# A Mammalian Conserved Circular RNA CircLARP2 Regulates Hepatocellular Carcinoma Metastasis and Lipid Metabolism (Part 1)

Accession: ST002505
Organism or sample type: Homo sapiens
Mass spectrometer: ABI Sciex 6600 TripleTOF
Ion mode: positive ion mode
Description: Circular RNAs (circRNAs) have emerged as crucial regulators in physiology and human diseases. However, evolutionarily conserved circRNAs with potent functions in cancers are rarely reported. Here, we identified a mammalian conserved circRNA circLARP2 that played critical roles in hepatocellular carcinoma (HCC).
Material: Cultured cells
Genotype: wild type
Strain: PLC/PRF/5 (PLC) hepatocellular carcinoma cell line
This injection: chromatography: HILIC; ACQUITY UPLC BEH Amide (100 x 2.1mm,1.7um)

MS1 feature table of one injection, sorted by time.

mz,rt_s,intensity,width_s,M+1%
764.5576,681,3.0e6,6,-
819.6062,681,2.8e6,12,-
706.5374,681,2.6e6,7,45
264.2680,681,2.1e6,8,-
829.6761,681,1.7e6,4,-
684.5544,683,2.4e6,7,-
1422.1226,683,1.8e6,6,-
1504.1910,683,2.5e6,13,-
1470.1108,683,1.7e6,6,-
286.2371,683,1.6e6,5,-
888.6463,684,1.9e7,7,61
782.6044,684,1.3e7,7,49
653.5489,684,6.8e6,6,46
810.6347,684,5.5e6,16,42
535.5076,684,4.2e6,7,44
1496.1063,684,3.5e6,4,84
792.5510,684,2.7e6,8,-
633.5809,684,2.2e6,6,-
629.5491,685,2.0e7,10,46
1378.0617,685,5.2e6,5,89
1114.7589,685,2.7e6,7,60
847.6870,685,2.7e6,6,-
834.5960,685,2.0e6,14,-
1584.2279,685,1.7e6,10,-
835.5997,685,1.7e6,10,-
1154.7527,686,2.7e6,6,-
862.6304,687,2.0e7,7,61
1448.1412,687,8.0e6,9,90
1472.1045,687,7.1e6,8,100
1132.7701,687,6.4e6,7,79
1474.1570,687,6.1e6,10,88
1514.1492,687,4.4e6,7,86
436.2815,687,2.6e6,9,-
1426.0584,687,2.3e6,9,130
1446.1145,687,2.1e6,7,97
724.5237,687,2.2e7,10,40
313.2731,687,8.2e6,11,-
1462.1166,687,5.1e6,7,48
628.6011,687,3.2e6,7,-
1437.1035,687,2.1e6,5,-
631.5566,687,2.1e6,9,-
740.4936,687,1.9e6,10,-
1434.0883,688,1.7e7,7,81
808.6202,688,8.2e6,9,52
438.2972,688,3.3e6,7,-
279.2676,688,3.0e6,6,-
462.2971,689,1.9e7,7,26
617.5493,689,1.2e7,8,48
620.4870,689,5.5e6,7,43
892.6689,689,4.5e6,9,-
716.5571,689,3.8e6,13,54
684.5297,689,3.3e6,9,-
1498.1446,689,3.1e6,10,-
775.5424,689,2.9e6,7,-
803.6626,689,2.7e6,9,53
741.5611,689,2.6e6,12,-
762.6302,689,2.6e6,3,-
597.4122,689,2.5e6,6,-
480.3078,689,1.5e6,7,-
265.2522,689,1.4e6,12,-
390.2759,689,1.5e7,10,25
392.2918,689,1.3e7,6,21
266.2838,689,1.0e7,6,21
361.2729,689,8.3e6,5,26
1460.1058,689,7.4e6,7,84
308.2941,689,7.1e6,7,24
1484.1055,689,5.4e6,6,86
1504.1030,689,4.7e6,6,76
1510.1264,689,2.7e6,4,87
282.2785,689,2.4e6,15,-
365.1954,689,1.7e6,3,-
284.2941,689,1.7e6,8,-
393.2264,689,1.6e6,3,-
1523.1281,689,1.5e6,4,-
1480.1075,690,1.7e7,6,93
294.3149,690,4.7e6,7,-
292.2992,690,4.0e6,13,-
338.3409,690,1.7e6,17,-
307.2990,690,1.6e6,4,-
803.6230,690,1.4e6,7,-
1107.7578,690,1.4e6,5,-
466.3288,690,1.4e6,3,-
611.5387,691,2.2e7,7,52
890.6611,691,1.9e7,9,49
834.6359,691,1.4e7,8,57
484.2814,691,3.7e6,7,-
791.5742,691,3.5e6,6,-
808.5818,691,3.1e6,18,58
1530.1234,691,2.7e6,4,84
311.2573,691,2.6e6,5,-
641.5491,691,2.4e6,7,-
387.2884,691,2.3e6,7,-
782.5668,692,9.0e6,8,50
751.5482,692,8.5e6,7,-
637.5543,692,7.7e6,7,50
914.6615,692,5.3e6,7,55
1500.1600,692,2.3e6,10,83
655.5639,692,1.6e6,8,-
743.5758,692,1.4e6,5,-
774.5412,692,4.9e6,9,-
